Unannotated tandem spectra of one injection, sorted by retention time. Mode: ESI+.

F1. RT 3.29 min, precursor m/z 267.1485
265.1386=100 170.0759=43 245.0469=41 125.1003=33 175.0616=33
216.1234=31 229.0748=31 243.0960=31 101.0601=29 138.1092=29
228.0689=28 249.1487=28 206.1001=27 133.0504=26 151.1049=26
199.1048=26 209.1272=26 95.0820=25 174.0619=25 187.0979=25
205.0540=25 119.0498=24 144.0576=24 177.0851=24 189.0897=24
196.0991=24 198.0710=24 232.1494=24 103.0512=23 121.1020=23
147.1185=23 164.1035=23 178.0574=23 227.0252=23 247.0050=23
249.0590=23

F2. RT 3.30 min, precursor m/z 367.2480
365.1352=100 251.1215=19 365.1934=11 195.0990=8 309.1681=7
252.1288=6 293.1414=5 365.2323=5 341.1345=4 321.1123=4
185.1193=4 347.1513=4 196.1071=3 247.0849=3 281.0924=3
105.0366=3 313.1805=3 331.1898=3 167.0712=3 214.0851=3

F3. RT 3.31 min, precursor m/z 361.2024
163.0752=100 105.0338=60 164.0767=20 167.0716=18 327.2168=17
315.1191=16 181.0837=14 317.1363=14 161.0614=13 285.1185=11
309.2081=11 189.0890=11 331.1577=11 283.0921=9 311.1168=9
209.1510=9 91.0535=8 160.1442=8 325.1940=8 119.0541=8
188.1051=8 105.0773=7 157.0845=7 175.0562=7 227.0700=7
201.1212=7 151.0718=7 328.0996=7 138.0595=7 173.1360=7
313.0677=7 327.2431=7 134.0874=6 154.0715=6 162.0672=6
168.0748=6

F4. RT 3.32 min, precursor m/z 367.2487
365.1346=100 251.1241=17 365.1915=16 293.1392=10 167.0696=5
349.1988=4 265.1366=4 343.6904=4 250.1488=3 309.1697=3
207.1116=3 155.0750=3 229.0667=3 347.3157=3 365.2362=3
222.1291=3 234.1242=3

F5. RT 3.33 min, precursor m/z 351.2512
349.1734=100 349.1885=74 235.1030=61 271.1135=56 226.0943=50
137.0596=48 74.9196=44 105.0335=44 252.0642=43 169.0169=41
195.1075=41 236.1375=41 237.0518=41 243.0554=41 331.1025=41
97.0617=39 167.1109=39 185.1109=39 197.1345=39 235.1303=39
245.1428=39 253.1069=39 267.1019=39 297.0707=39 317.1703=39
160.0838=37 183.0958=37 199.1458=37 315.1582=37 319.1012=37
349.1149=37 139.0781=35 153.0416=35 213.1289=35 256.0571=35
313.0675=35

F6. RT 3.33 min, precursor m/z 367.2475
365.1343=100 251.1246=20 365.1943=20 309.1650=17 291.1501=7
195.0956=5 267.1539=5 337.1023=4 257.1049=4 105.0731=4
165.1237=4 286.1559=4 351.2230=4 160.9906=3 327.0631=3
354.1891=3 197.0815=3 207.1115=3 209.1049=3 223.1265=3
232.0340=3 121.1041=3 133.1015=3 157.1043=3 187.1317=3
189.0895=3 194.0897=3 194.1285=3 252.1278=3 265.1364=3
273.1404=3 342.1512=3 345.1550=3 351.1871=3

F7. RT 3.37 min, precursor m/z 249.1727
105.0333=100 247.1243=96 177.0665=66 125.0945=55 232.0946=55
171.0652=53 192.0897=53 131.0020=51 174.0739=51 179.0015=51
191.0604=51 240.0922=51 168.0749=49 199.0809=49 147.0414=47
210.0463=47 99.0423=45 151.0413=45 159.0392=45 173.0471=45
189.1253=45 232.0706=45 113.0427=43 214.1084=43 105.0631=40
171.1146=40 219.0917=40 221.0912=40

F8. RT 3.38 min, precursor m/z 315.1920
149.0596=100 105.0341=44 279.1395=43 211.0743=14 237.0928=14
150.0640=10 106.0350=10 241.0830=9 280.1390=8 285.0541=8
253.1248=7 225.0960=7 171.0990=6 293.1599=6 297.1447=6
155.0825=6 167.1406=6 249.1422=6 212.0810=5 109.1036=5
123.0416=5 136.9365=5 259.1687=5 109.0641=4 129.0703=4
147.0872=4 157.0845=4 170.0577=4 181.1267=4 269.1793=4
276.1290=4 311.1396=4 115.0568=4 117.0645=4 131.0498=4
159.0768=4

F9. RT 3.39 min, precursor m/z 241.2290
207.1408=100 237.0644=69 209.1164=67 239.1248=57 220.0896=55
152.0373=48 184.0926=48 111.0818=47 140.1444=47 163.1141=47
170.1198=45 221.1062=45 223.1594=45 233.0953=45 165.1245=43
228.0957=43 105.0369=41 198.0121=41 218.0983=41 225.1870=41
228.1227=41 239.1626=41 107.0819=40 164.0779=40 198.1419=40
201.1015=40 204.0529=40 230.0577=40 133.1015=38 163.0726=38
167.0762=38 183.1012=38 195.0993=38 209.1514=38 216.0618=38
233.0437=38

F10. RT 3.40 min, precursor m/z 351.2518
307.1415=100 349.2018=91 155.0329=70 289.1278=68 349.1569=55
209.0733=54 235.0913=48 183.1012=43 236.1080=41 290.1315=37
293.1362=35 243.0989=33 318.1786=31 332.1490=31 343.2297=31
91.0543=30 160.0763=30 232.1037=30 123.0482=29 156.0470=29
277.0877=29 316.1921=29 239.1718=27 254.0917=27 258.0878=27
289.0962=27 311.1638=27 137.0946=26 164.0804=26 175.1141=26
191.0659=26 277.1142=26 149.0612=25 216.0940=25 291.1178=25
331.2076=25

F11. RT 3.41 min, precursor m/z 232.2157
171.1391=100 215.0704=94 106.0878=40 230.0456=35 145.0710=25
172.1442=24 191.0570=23 193.1022=23 105.0345=22 163.0786=22
194.1368=22 125.0922=21 128.0649=21 147.0461=21 207.0630=21
229.0756=21 155.0355=20 190.9559=20 214.0937=20 139.0101=19
197.0061=19 212.0332=19 120.0431=18 163.1471=18 166.0370=18
170.0394=18 187.0719=18 187.1480=18 195.0715=18 197.0564=18
202.2280=18 209.0686=18 214.1490=18 115.0543=16

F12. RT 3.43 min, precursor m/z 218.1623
201.1114=100 129.0544=36 202.1132=28 111.0432=23 183.1019=14
147.0664=11 184.1047=9 101.0614=8 155.1048=7 123.0791=7
117.0029=6 138.0671=5 178.9923=5 196.0779=5 165.0727=5
218.1653=5 99.0423=4 109.0987=4 164.9833=4 165.8655=4
201.0564=4 113.0574=4 130.0587=4 131.0532=4 153.0736=4
107.9974=4 160.9857=4 178.1077=4 140.9980=4 145.0628=4
177.0903=4 191.1099=4 198.1008=4

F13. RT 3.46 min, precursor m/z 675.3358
313.0902=100 151.0391=74 365.1367=70 337.1031=21 169.0472=21
181.0509=15 163.0755=14 327.1652=13 152.0455=13 137.0608=12
149.0613=12 365.1956=11 323.1309=10 366.1400=10 244.1293=9
343.1539=9 203.0687=9 335.1811=8 183.1121=8 351.2263=8
398.7483=8 453.1760=8 472.6509=8 445.7408=7 516.5376=7
517.1478=7 606.1493=7 673.1851=7 657.2582=7 105.0347=7
295.1330=7 369.8723=7 399.2419=7 419.2081=7 471.2472=7
593.6202=7

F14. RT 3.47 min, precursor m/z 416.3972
233.0760=100 400.3082=77 300.2153=68 195.1383=48 260.1813=47
136.0538=35 165.9884=35 180.0606=34 217.0831=34 329.0980=34
399.7613=34 125.0900=32 133.1039=32 148.9812=32 313.0924=32
149.0904=31 315.1044=31 318.0369=31 368.2033=31 107.0534=30
111.0790=30 132.0874=30 170.1640=30 209.1166=30 221.0734=30
253.1451=30 254.2028=30 293.0786=30 393.1898=30 399.1573=30
414.2736=30 168.0697=29 181.0464=29 215.0286=29 235.0939=29
244.1696=29

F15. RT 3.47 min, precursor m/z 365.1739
363.2139=100 363.1755=57 225.1120=40 221.1739=39 165.0931=38
301.1456=38 207.1346=36 217.1563=36 159.1144=33 294.0290=33
295.0834=33 309.2346=33 155.0643=32 187.1508=32 197.0565=32
249.1060=32 282.0777=32 285.0574=32 167.0648=31 169.0791=31
173.1203=31 183.0960=31 204.0643=31 261.1004=31 262.1796=31
293.1411=31 322.2131=31 125.1056=29 130.9815=29 163.1295=29
215.0257=29 234.1180=29 277.0945=29 329.1774=29 363.3211=29
133.0975=28

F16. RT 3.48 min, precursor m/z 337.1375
335.1838=100 252.0993=32 121.0999=23 119.0520=21 285.1449=21
239.1814=19 299.1775=19 109.0289=18 209.1311=18 227.1122=18
244.1015=18 251.1248=18 161.1372=18 169.1102=18 240.1047=18
270.1000=18 303.0291=18 149.0808=17 207.1405=17 318.1790=17
95.0529=16 119.0889=16 140.1189=16 165.9937=16 205.0854=16
212.1030=16 238.0266=16 163.0712=15 195.1106=15 233.1198=15
243.0899=15 263.0787=15 304.1896=15 107.0843=15 125.1012=15
152.0424=15

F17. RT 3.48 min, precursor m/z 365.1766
167.0697=100 363.2137=100 363.1808=81 206.0922=74 243.1013=65
211.1283=57 107.0882=50 110.1069=50 131.0909=50 195.1034=50
202.1039=48 219.0797=48 173.0682=46 247.0676=46 279.1272=46
353.7445=46 92.0569=44 137.0249=44 138.0789=44 254.1174=44
226.1096=43 285.1415=43 293.2661=43 173.1289=41 185.1383=41
229.0729=41 262.1282=41 277.1489=41 285.0571=41 347.2012=41
193.0831=39 197.0120=39 205.0831=39 241.0668=39 271.1303=39
280.0780=39

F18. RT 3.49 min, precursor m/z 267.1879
265.1446=100 249.1478=88 179.1096=85 185.1058=85 219.0738=82
219.1651=82 186.0538=79 181.0807=76 181.1161=76 207.1405=74
241.0730=74 170.0578=71 225.1241=71 247.1814=71 264.9362=71
121.0627=68 125.1012=68 183.1015=68 231.1441=68 107.0903=65
110.0673=65 153.9877=65 171.0340=65 212.9696=65 251.1910=65
265.1984=65 111.0414=62 149.0638=62 163.0762=62 230.1183=62
233.1563=62 239.1783=62 179.0058=59 265.1077=59 141.0902=56
206.1288=56

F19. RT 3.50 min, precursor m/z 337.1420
335.1834=100 95.0837=17 169.0842=17 114.0659=17 219.2090=15
152.0668=15 202.1008=15 242.1668=15 321.1718=15 215.0636=14
98.9750=14 199.1019=14 232.1038=14 235.1239=14 265.0913=14
292.1569=14 310.6732=14 111.1000=13 233.1231=13 236.8837=13
245.1243=13 257.0700=13 320.1286=13 195.0466=12 209.1510=12
261.7612=12 271.9524=12 300.2112=12 119.0931=12 127.0545=12
161.1371=12 289.1470=12 293.1739=12 304.0784=12 145.0998=11
151.1134=11

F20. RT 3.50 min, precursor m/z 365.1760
363.1754=100 123.0438=80 247.0883=76 243.1035=73 265.0983=65
185.0299=57 265.1755=55 107.0820=53 141.1137=53 202.0613=53
205.0823=53 347.2157=53 119.0823=51 142.0789=51 157.1219=51
347.1824=51 117.0000=49 127.1105=49 129.0907=49 205.1222=49
201.0974=47 231.0600=47 267.1248=47 163.0304=45 197.0676=45
208.9584=45 229.1931=45 231.1023=45 285.1581=45 347.1527=45
351.8844=45 110.1026=43 131.0020=43 143.0820=43 149.0928=43
162.0697=43

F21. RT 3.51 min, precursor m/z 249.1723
247.0856=100 229.0756=94 91.0524=91 208.0971=79 230.0909=79
145.0734=76 165.1008=76 240.1137=76 171.1171=73 194.1092=70
239.1104=70 212.0617=67 215.0869=67 128.0627=64 135.0815=64
185.0299=64 208.1287=64 234.8501=64 139.0031=61 151.1097=61
191.1122=61 207.0974=61 210.1096=61 155.0453=58 155.0825=58
167.1020=58 183.1309=58 189.0938=58 206.1115=58 247.1343=39

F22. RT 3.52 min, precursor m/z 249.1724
229.0799=100 215.1395=87 237.1439=77 240.0922=72 119.0823=69
219.1178=69 163.0787=67 173.1273=67 155.0701=64 187.1509=64
220.0840=64 214.1258=62 145.0663=59 123.0835=56 205.0847=56
220.1167=56 247.0822=56 182.0483=54 203.1509=54 247.1612=54
177.0321=51 197.1040=51 201.0649=51 229.1179=51 117.0667=49
247.1285=38

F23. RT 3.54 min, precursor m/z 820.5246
499.2920=100 143.1188=88 171.1136=77 720.3795=76 229.1203=74
579.2942=73 777.6639=68 265.1428=61 428.2782=61 526.3447=59
721.3887=58 754.4230=58 129.1028=55 200.1413=55 629.3338=55
696.4384=54 706.8921=54 214.1229=53 812.4094=51 449.2569=50
131.0908=49 239.1495=49 357.2117=47 453.2797=45 508.3316=45
799.4392=45 534.3318=43 433.9244=42 646.8432=42 657.1768=42
707.2279=42 815.6846=42 602.9133=41 676.3614=41 665.3569=39
781.1406=39

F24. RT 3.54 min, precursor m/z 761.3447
181.0502=100 343.0994=34 401.1611=18 199.0589=17 344.1046=14
339.1209=13 182.0495=12 206.0895=12 443.1783=10 107.0485=10
283.1720=10 140.0462=10 330.1143=9 205.0843=9 345.1091=9
371.1524=9 247.0935=8 265.1093=8 647.0481=8 357.1306=8
719.4036=8 123.0421=7 185.1057=7 217.0850=7 411.9129=7
559.8293=7 373.1834=7 395.0923=7 117.0681=7 179.0643=7
247.1581=7 557.3529=7 610.3369=7 615.3966=7 664.3419=7
665.1364=7

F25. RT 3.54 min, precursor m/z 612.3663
283.1679=100 307.1657=61 284.1715=26 107.0479=23 150.0772=23
295.1008=22 133.0500=20 325.1790=14 409.2018=12 308.1747=11
415.2058=11 189.1280=10 373.1768=10 379.1875=10 361.1816=10
127.0385=10 115.0384=10 609.2521=10 337.1008=9 343.1121=9
205.1223=9 267.1509=9 302.1843=9 277.0899=8 349.1829=8
350.1914=8 365.1349=8 259.0829=7 269.0945=7 243.1529=7
301.1821=7 357.1365=7 116.0450=7 137.0388=7 215.0764=7
362.1866=7

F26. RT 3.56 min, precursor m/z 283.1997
107.0496=100 189.1268=21 133.0646=10 108.0542=9 190.1281=7
225.1070=6 175.1107=5 147.0827=5 163.0684=4 105.0325=3
240.1075=3 263.1488=3 139.1088=3 149.0928=3 174.0502=3
222.1003=3 127.0746=3 171.1171=3 199.0626=3 224.1167=3
234.9933=3 108.9561=3 121.0678=3 132.0919=3 133.1015=3
146.0689=3 177.1669=3 213.1145=3 225.1626=3 247.2392=3
254.1361=3 262.0700=3 269.1497=3

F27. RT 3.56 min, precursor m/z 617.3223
614.7454=100 337.1171=87 615.2597=87 233.1135=73 174.1472=64
188.1421=64 434.7528=62 128.0649=60 221.0822=60 498.1506=60
349.2042=58 425.2418=58 479.1652=58 210.0173=56 238.0846=56
365.1334=56 393.7141=56 456.1645=56 121.0647=53 197.1264=53
241.1036=53 255.0923=53 284.1684=53 321.9953=53 393.2645=53
402.1672=53 526.9139=53 151.0803=51 463.1636=51 521.3155=51
587.5466=51 204.0983=49 244.1385=49 273.1043=49 291.0568=49
306.1452=49

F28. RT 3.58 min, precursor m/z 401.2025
383.1513=100 217.0860=76 351.1212=50 167.0699=49 247.0943=46
205.0859=43 330.1093=43 331.1172=40 208.0536=36 323.1316=35
156.0544=34 384.1525=26 371.1461=23 205.0633=23 367.2163=23
352.1285=21 235.0773=20 299.0888=19 208.0877=17 219.0829=17
281.0793=17 207.0629=17 248.0835=17 307.0943=16 315.0839=16
332.1178=16 339.1243=16 343.1154=16 95.0490=15 261.0861=15
340.1196=15 399.1952=15 245.1345=14 291.0672=14 369.1350=14
128.0626=14

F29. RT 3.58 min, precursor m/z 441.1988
167.0668=100 233.0764=93 439.2387=71 177.1220=67 211.0992=64
270.0932=64 387.1671=64 425.2049=62 324.1394=60 196.0029=58
233.1181=58 439.3082=58 257.0827=56 299.1752=56 107.0509=53
156.0744=53 165.0369=53 253.0861=53 287.0648=53 294.1721=53
123.0416=51 161.0967=51 197.0592=51 212.1056=51 213.0535=51
253.1798=51 312.1010=51 331.0882=51 344.1402=51 395.1118=51
417.7193=51 160.9932=49 183.0685=49 383.0452=49 150.1531=47
193.1215=47

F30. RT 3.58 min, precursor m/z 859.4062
441.1524=100 442.1593=23 265.1039=19 684.1755=10 168.0748=10
208.0655=9 446.1520=9 570.9097=8 211.1281=8 355.2077=8
750.0928=8 143.0855=7 279.1568=7 462.9369=7 129.0713=7
324.1251=7 107.0840=7 266.1110=7 401.1661=7 441.2387=7
444.1750=7 647.7458=7 173.0611=7 370.1476=7 498.9541=7
669.5838=7 162.0646=6 226.1243=6 277.1474=6 299.1958=6
309.0979=6 311.0762=6 356.9973=6 393.2290=6 499.6916=6
641.2347=6

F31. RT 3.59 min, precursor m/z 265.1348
205.0853=100 173.0597=72 217.0825=38 145.0644=34 115.0534=27
190.0611=26 174.0630=23 203.0702=15 263.1307=14 163.1166=14
223.0937=13 191.0686=13 167.0726=12 206.0853=12 175.0385=11
117.0707=11 201.0563=11 235.0958=9 119.0757=8 150.0995=8
196.1837=8 116.0593=8 243.1174=8 247.1004=8 255.1290=8
204.1125=7 252.9773=7 95.0838=7 118.0409=7 125.0944=7
127.0686=7 157.0869=7 169.1203=7 219.0986=7 128.0640=7
131.0542=7

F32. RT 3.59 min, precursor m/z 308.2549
136.0761=100 122.0606=67 291.2008=35 206.1527=32 192.1358=31
123.0663=31 163.1097=31 179.1258=31 165.0573=29 306.2053=29
148.0765=28 121.0691=24 247.0660=23 94.0649=23 235.0541=22
98.9750=20 135.8821=20 155.0601=20 218.0771=20 128.9596=19
143.1092=19 290.2145=19 97.0343=19 111.0810=19 183.0474=19
203.1393=19 109.0848=18 135.0699=18 150.0995=18 154.0911=18
164.1062=18 209.1336=18 213.1260=18 242.1388=18 256.1017=18
306.1306=18

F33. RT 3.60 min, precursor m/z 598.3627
184.0747=100 124.9982=21 185.0771=17 365.1325=13 334.2029=12
420.2341=12 166.0644=11 359.1491=10 143.1221=10 422.7362=10
178.0466=10 255.1607=10 483.2035=10 491.7016=10 127.0723=9
198.1211=9 250.1173=9 291.1110=9 330.7011=9 366.1439=9
596.3440=9 133.0864=9 293.0818=9 335.1668=9 485.0321=9
105.0361=8 282.0741=8 303.0390=8 449.7707=8 548.2883=8
99.1075=8 214.0442=8 281.1523=8 304.6852=8 334.7010=8
372.1084=8

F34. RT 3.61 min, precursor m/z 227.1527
163.1115=100 209.1163=41 135.1161=39 181.1219=36 164.1168=14
149.0605=13 210.1187=10 145.1022=10 95.0828=10 107.0499=9
207.1392=8 117.0725=7 173.0940=7 123.0815=7 139.0739=6
151.1135=6 209.1558=6 218.1270=5 127.0843=5 193.1159=5
99.0423=5 105.0724=5 163.0836=5 167.0633=5 167.1096=5
183.0985=5 113.0595=4 149.1239=4 179.1519=4 193.0828=4
94.0784=4 121.1035=4 128.0784=4 162.0443=4 109.0695=4
115.0562=4

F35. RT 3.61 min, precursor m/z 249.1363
247.1337=100 233.1543=76 218.0976=70 201.0619=68 130.0388=65
247.1664=65 163.1115=62 203.0657=59 206.1313=59 109.0993=57
145.0997=54 178.9763=51 205.0679=51 220.9904=51 237.0579=51
245.1023=51 193.1211=49 189.0810=46 191.1075=46

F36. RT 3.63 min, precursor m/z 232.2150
106.0867=100 171.1385=69 214.1809=24 109.0994=20 179.0013=13
105.0308=12 88.0753=9 191.0806=9 216.1073=9 108.0966=8
153.1302=8 226.1243=8 196.9058=8 215.0316=8 230.0457=8
107.0881=7 115.0043=7 172.1440=7 176.1048=7 176.1364=7
194.1147=7 215.0699=7 185.1231=7 141.1255=7 192.0786=7
203.0686=7 216.0502=7 229.0456=7 144.0527=6 188.0757=6
190.0340=6 215.2006=6

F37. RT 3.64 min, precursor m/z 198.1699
95.0858=100 98.0614=84 127.0074=66 133.1084=64 110.0150=61
145.0992=59 178.9977=59 195.0854=57 176.0757=55 113.0934=52
151.0363=50 151.1268=50 196.1505=50 105.0324=45 105.0691=45
176.9606=45 101.0608=43 192.9862=43 179.1028=36

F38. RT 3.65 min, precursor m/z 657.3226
181.0495=100 343.1017=45 182.0521=21 199.0559=16 133.0676=15
321.1496=14 157.0638=10 131.0862=9 153.0554=8 297.1499=8
315.1629=7 641.2167=7 171.0661=7 344.1082=7 218.0538=7
123.0108=6 261.1569=6 500.7146=6 465.2715=6 438.5087=6
339.1673=6 412.9062=6 564.6898=6 107.0479=6 233.0802=6
389.1632=6 619.2051=6 620.9626=6 412.2318=5 416.1526=5
422.2626=5 584.8513=5 587.8795=5 105.0366=5 136.0144=5
211.0589=5

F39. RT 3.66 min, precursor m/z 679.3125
365.1357=100 337.1057=75 366.1391=21 338.1083=18 367.2076=9
145.0974=8 365.1890=8 343.1968=7 367.1413=7 422.7448=7
186.1323=6 337.1957=6 355.2116=6 521.6699=6 269.8092=6
551.8374=6 131.0475=6 180.0633=6 209.1195=6 285.1125=6
309.1927=6 556.6350=6 563.9907=6 621.1856=6 187.1183=6
513.1813=6 575.3270=6 181.0544=5 217.0932=5 315.1856=5
335.2800=5 577.7282=5 593.8722=5 133.1062=5 201.1157=5
322.1989=5

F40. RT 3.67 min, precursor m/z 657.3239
181.0512=100 343.1045=36 140.0466=15 433.1508=12 153.0562=10
199.0604=10 107.0486=9 131.0854=9 339.1675=9 340.1613=9
655.3898=9 118.0713=8 327.7973=8 131.0453=8 321.1449=8
415.1353=8 431.2325=8 182.0499=8 343.2079=8 444.6669=7
637.2037=7 447.7664=7 478.5477=7 157.0636=7 283.0787=7
346.8751=7 237.1653=7 253.1799=7 295.8626=7 654.2850=7
243.1548=6 247.0268=6 260.8260=6 429.2625=6 453.2268=6
481.2001=6

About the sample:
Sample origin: Homo sapiens
Instrument: maXis
Sample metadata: material: skin swab
Title: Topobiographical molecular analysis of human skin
